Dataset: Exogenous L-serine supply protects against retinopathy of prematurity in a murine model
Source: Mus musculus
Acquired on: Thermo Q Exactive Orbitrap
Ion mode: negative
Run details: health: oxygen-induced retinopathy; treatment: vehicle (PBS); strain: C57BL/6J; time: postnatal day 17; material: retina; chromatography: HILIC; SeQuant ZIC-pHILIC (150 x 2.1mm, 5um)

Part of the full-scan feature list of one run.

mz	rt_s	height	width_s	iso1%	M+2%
155.0446	754	2.4e4	15	-	-
452.0479	754	2.2e4	9	-	-
428.0965	754	2.2e4	8	-	-
81.0445	754	1.8e4	10	-	-
242.0786	754	1.7e4	10	-	-
403.0073	754	1.3e4	6	-	-
88.4974	754	1.2e4	40	-	-
96.9850	755	5.4e4	8	-	-
226.0472	755	4.3e4	10	-	-
152.9943	755	3.5e4	10	-	-
275.1237	755	3.0e4	9	-	-
181.0256	755	2.5e4	10	-	-
120.0552	755	1.9e4	17	-	-
175.0610	755	1.8e4	12	-	-
124.0501	755	1.5e4	16	-	-
147.0661	755	1.4e4	22	-	-
550.0249	755	1.3e4	9	-	-
333.9989	755	1.3e4	9	-	-
162.0662	755	1.2e4	19	-	-
124.9994	755	1.2e4	9	-	-
189.0502	757	5.4e4	13	-	-
264.1077	757	2.6e4	10	-	-
619.1519	757	1.4e4	6	-	-
181.0215	758	2.2e4	9	-	-
282.0832	759	7.8e4	10	11	-
387.0434	759	2.9e4	7	-	-
302.0091	759	2.6e4	8	-	-
174.0869	759	2.6e4	14	-	-
387.0340	759	2.3e4	7	-	-
261.9781	759	1.5e4	8	-	-
579.9850	759	1.2e4	12	-	-
363.0467	761	6.7e4	10	-	-
725.1065	761	6.3e4	10	24	-
80.9639	761	3.8e4	105	-	-
666.1398	761	3.3e4	9	32	-
437.1752	761	2.7e4	15	-	-
150.0405	761	2.5e4	10	-	-
384.0313	761	2.2e4	11	-	-
237.9009	761	2.1e4	12	-	-
621.0356	761	1.8e4	7	-	-
110.0345	761	1.7e4	14	-	-
558.0026	761	1.4e4	11	-	-
440.0262	762	8.5e4	7	-	-
135.0284	762	7.0e4	15	-	-
202.0107	762	6.8e4	10	-	-
87.0074	762	6.1e4	12	-	-
296.8681	762	5.7e4	11	-	-
108.0410	762	5.2e4	9	-	-
519.9931	762	5.2e4	8	-	-
409.1441	762	4.8e4	8	22	-
423.1595	762	4.7e4	10	26	-
229.0105	762	4.0e4	8	-	-
256.9088	762	2.8e4	11	-	-
149.0075	762	2.8e4	15	-	-
274.1761	762	2.8e4	8	-	-
74.0117	762	2.5e4	11	-	-
274.8711	762	2.2e4	15	-	-
246.9488	762	2.1e4	9	-	-
101.0230	762	2.1e4	15	-	-
197.8935	762	2.0e4	16	-	-
315.8781	762	1.8e4	11	-	-
179.0182	762	1.8e4	15	-	-
195.9906	762	1.6e4	27	-	-
238.8983	762	1.5e4	11	-	-
256.9162	762	1.4e4	12	-	-
482.0084	762	1.4e4	13	-	-
461.9749	762	1.3e4	7	-	-
144.1014	762	1.2e4	11	-	-
313.0335	762	1.2e4	15	-	-
487.0633	762	1.2e4	9	-	-
316.0331	763	7.5e4	13	-	-
195.0495	763	6.9e4	12	-	-
194.9044	763	5.5e4	14	-	-
183.9984	763	4.5e4	8	-	-
175.9449	763	4.3e4	9	-	-
174.0393	763	3.4e4	12	-	-
255.9115	763	3.3e4	11	-	-
135.9436	763	3.2e4	9	-	-
156.9348	763	3.0e4	12	-	-
368.0756	763	2.9e4	8	-	-
190.0164	763	2.4e4	12	-	-
394.8451	763	2.3e4	12	-	-
71.0125	763	2.3e4	13	-	-
77.0272	763	2.1e4	9	-	-
133.9901	763	2.0e4	16	-	-
119.9746	763	1.9e4	37	-	-
330.0220	763	1.8e4	8	-	-
314.0632	763	1.7e4	8	-	-
374.8457	763	1.7e4	12	-	-
258.9488	763	1.6e4	9	-	-
140.0086	763	1.5e4	8	-	-
332.1086	763	1.5e4	8	-	-
333.0579	763	1.5e4	10	-	-
111.0073	763	1.4e4	13	-	-
163.0233	763	1.4e4	16	-	-
82.9528	763	1.3e4	19	-	-
316.8755	763	1.2e4	8	-	-
176.9495	763	1.2e4	9	-	-
132.9855	763	1.2e4	11	-	-
132.0287	765	9.7e4	9	-	-
